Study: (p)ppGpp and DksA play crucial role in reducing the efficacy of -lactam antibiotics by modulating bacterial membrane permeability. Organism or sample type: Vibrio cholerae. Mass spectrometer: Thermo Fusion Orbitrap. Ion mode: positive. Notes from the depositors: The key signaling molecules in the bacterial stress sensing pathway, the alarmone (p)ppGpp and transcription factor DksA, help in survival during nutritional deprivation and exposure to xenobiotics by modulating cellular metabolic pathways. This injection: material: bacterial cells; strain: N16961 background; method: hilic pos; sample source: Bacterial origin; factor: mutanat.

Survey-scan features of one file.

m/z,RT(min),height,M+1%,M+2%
614.4499,0.22,4.6e3,-,-
322.1802,0.25,4.8e3,-,-
907.4232,0.34,4.7e3,-,-
298.7258,0.37,5.5e3,-,-
372.3191,0.37,4.8e3,-,-
829.6217,0.40,5.2e3,-,-
849.5901,0.43,5.3e3,-,-
870.5198,0.46,6.6e3,-,-
918.3675,0.46,4.6e3,-,-
289.2375,0.49,5.3e3,-,-
680.3976,0.52,4.8e3,-,-
512.5638,0.55,4.6e3,-,-
107.0704,0.57,5.3e3,-,-
643.4661,0.60,5.7e3,-,-
134.0635,0.60,4.9e3,-,-
434.3129,0.60,4.6e3,-,-
933.3079,0.60,4.6e3,-,-
133.0860,0.63,5.2e3,-,-
481.6243,0.63,4.9e3,-,-
897.4376,0.66,5.5e3,-,-
318.8786,0.66,5.3e3,-,-
850.5512,0.66,5.0e3,-,-
322.1801,0.66,4.6e3,-,-
891.4489,0.69,5.3e3,-,-
957.1953,0.69,5.0e3,-,-
273.1672,0.72,5.4e3,-,-
362.9740,0.72,4.7e3,-,-
881.4628,0.75,5.7e3,-,-
674.4057,0.75,5.6e3,-,-
451.1729,0.75,5.5e3,-,-
888.4154,0.75,5.3e3,-,-
712.3451,0.75,5.2e3,-,-
988.1077,0.75,4.8e3,-,-
267.1719,0.81,4.6e3,-,-
371.1057,0.87,7.3e4,-,-
491.0592,0.87,4.6e4,-,-
491.2925,0.87,2.4e4,-,-
475.0850,0.87,2.4e4,-,-
355.1317,0.87,2.4e4,-,-
401.1525,0.90,7.1e4,-,-
387.1368,0.90,5.5e4,23,-
419.1244,0.90,4.1e4,-,-
560.3865,0.90,3.7e4,-,-
781.2740,0.90,3.5e4,-,-
387.1005,0.90,3.2e4,-,-
563.2080,0.90,2.5e4,-,-
508.3188,0.90,2.5e4,-,-
345.0726,0.90,1.8e4,-,-
385.2720,0.90,1.2e4,-,-
766.3055,0.90,5.5e3,-,-
330.2098,0.93,7.0e4,-,-
676.4913,0.93,6.4e4,-,-
672.3426,0.93,5.3e4,-,-
655.3160,0.93,4.4e4,39,-
379.1705,0.93,4.2e4,-,-
509.2548,0.93,3.8e4,-,-
576.3777,0.93,3.7e4,-,-
443.3052,0.93,3.6e4,-,-
729.3025,0.93,3.5e4,-,-
767.2581,0.93,3.4e4,41,-
357.2403,0.93,3.3e4,-,-
457.3209,0.93,3.3e4,-,-
465.2286,0.93,3.3e4,-,-
431.1268,0.93,2.6e4,-,-
699.4365,0.93,2.3e4,-,-
687.4433,0.93,2.3e4,-,-
715.2865,0.93,2.3e4,-,-
351.1391,0.93,2.3e4,-,-
753.2425,0.93,2.2e4,-,-
475.1530,0.93,2.0e4,-,-
519.1792,0.93,1.8e4,-,-
316.1942,0.93,1.5e4,-,-
347.3156,0.93,1.5e4,-,-
690.4558,0.93,7.9e3,-,-
548.3466,0.96,4.9e4,-,-
592.3728,0.96,4.1e4,-,-
373.1211,0.96,3.6e4,-,-
375.0794,0.96,3.0e4,-,-
636.3991,0.96,2.8e4,-,-
664.4301,0.96,1.9e4,-,-
359.1056,0.96,8.4e3,-,-
521.4566,0.99,4.4e4,-,-
523.4724,0.99,2.4e4,-,-
463.0278,0.99,1.5e4,-,-
430.2102,1.05,4.9e4,-,-
390.2396,1.05,4.2e4,-,-
429.2441,1.08,7.0e4,-,-
759.1836,1.08,6.7e4,-,-
441.7884,1.08,6.3e4,-,-
376.1695,1.08,4.7e4,-,-
668.4516,1.08,3.3e4,-,-
494.2531,1.11,6.8e4,-,-
277.1072,1.11,6.7e4,-,-
353.1962,1.11,6.5e4,-,-
392.8109,1.11,4.9e4,-,-
501.2849,1.11,4.7e4,-,-
350.3263,1.11,4.5e4,-,-
363.3104,1.11,3.8e4,-,-
325.2376,1.11,3.3e4,-,-
393.7660,1.11,3.2e4,-,-
392.8496,1.11,2.5e4,-,-
279.1228,1.14,7.2e4,-,-
746.5622,1.14,6.7e4,-,-
804.6042,1.14,6.4e4,-,-
127.0390,1.14,6.0e4,-,-
105.8984,1.14,5.8e4,-,-
344.3159,1.14,5.7e4,-,-
578.3744,1.14,5.0e4,-,-
133.0648,1.14,5.0e4,-,-
527.1002,1.14,4.6e4,-,-
848.6298,1.14,4.2e4,-,-
528.2950,1.14,3.9e4,-,-
579.4265,1.17,7.4e4,-,-
526.4101,1.17,7.1e4,-,-
623.4527,1.17,6.4e4,-,-
601.4397,1.17,6.3e4,77,-
431.2072,1.17,6.1e4,-,-
429.8569,1.17,6.0e4,-,-
599.3901,1.17,5.7e4,-,-
686.4626,1.17,4.2e4,-,-
441.3303,1.17,4.0e4,-,-
551.1444,1.17,4.0e4,-,-
534.3069,1.17,3.5e4,-,-
730.2303,1.17,2.8e4,-,-
313.2738,1.20,6.9e4,-,-
429.1911,1.20,6.4e4,29,-
645.4656,1.20,5.3e4,-,-
339.2895,1.20,4.9e4,-,-
297.1333,1.20,4.1e4,-,-
459.2494,1.20,4.1e4,-,-
711.5046,1.20,3.8e4,-,-
434.7803,1.20,3.6e4,-,-
456.7933,1.23,3.1e4,-,-
256.8505,1.23,2.0e4,-,-
406.7855,1.25,6.7e4,49,-
289.1413,1.25,1.9e4,-,-
529.3845,1.28,5.8e4,-,-
231.0994,1.28,1.7e4,-,-
360.2380,1.28,1.6e4,-,-
318.1914,1.31,2.7e4,-,-
446.2385,1.31,1.2e4,-,-
628.3827,1.34,7.5e4,57,-
474.2592,1.34,7.2e4,-,-
606.3690,1.34,6.9e4,43,-
564.3588,1.34,6.9e4,-,-
584.3565,1.34,6.8e4,-,-
556.2203,1.34,6.7e4,-,-
694.4221,1.34,6.1e4,-,-
242.2842,1.34,6.1e4,-,-
649.5265,1.34,5.7e4,-,-
608.3844,1.34,5.1e4,-,-
372.3472,1.34,4.9e4,-,-
390.3578,1.34,4.4e4,-,-
497.2359,1.34,4.3e4,-,-
530.2046,1.34,4.2e4,-,-
453.2092,1.34,4.2e4,-,-
650.8975,1.34,4.1e4,-,-
476.2748,1.34,4.1e4,-,-
738.4484,1.34,4.1e4,-,-
672.9100,1.34,4.1e4,-,-
344.2543,1.34,4.0e4,-,-
585.2886,1.34,4.0e4,-,-
652.4115,1.34,3.9e4,-,-
638.8472,1.34,3.7e4,-,-
496.3039,1.34,3.6e4,-,-
682.8735,1.34,3.4e4,-,-
541.2622,1.34,3.2e4,-,-
234.9172,1.34,3.2e4,-,-
599.3784,1.34,3.1e4,-,-
218.9433,1.34,3.0e4,-,-
645.9374,1.34,2.7e4,-,-
390.2487,1.34,1.7e4,-,-
315.2040,1.34,1.6e4,-,-
604.3541,1.34,1.6e4,-,-
285.2424,1.34,1.6e4,-,-
443.2746,1.34,1.3e4,-,-
358.2278,1.37,6.8e4,-,-
274.2196,1.37,4.5e4,-,-
512.2150,1.37,4.3e4,-,-
365.1572,1.37,4.2e4,-,-
274.3155,1.37,3.6e4,-,-
409.1835,1.37,3.5e4,-,-
616.8344,1.37,2.6e4,-,-
316.1756,1.37,2.1e4,-,-
283.1751,1.37,1.9e4,-,-
120.9663,1.37,9.3e3,-,-
140.0020,1.40,7.4e4,-,-
239.1489,1.40,5.8e4,-,-
588.4096,1.40,4.5e4,-,-
717.4676,1.40,4.4e4,-,-
385.3174,1.40,4.0e4,-,-
583.4543,1.40,3.5e4,-,-
256.1755,1.40,2.7e4,-,-
357.2862,1.40,2.6e4,-,-
316.2233,1.40,2.6e4,-,-
299.1983,1.40,1.7e4,-,-
696.5383,1.40,1.1e4,-,-
277.1048,1.43,5.6e4,-,-
249.1574,1.43,5.0e4,-,-
362.2415,1.43,4.6e4,-,-
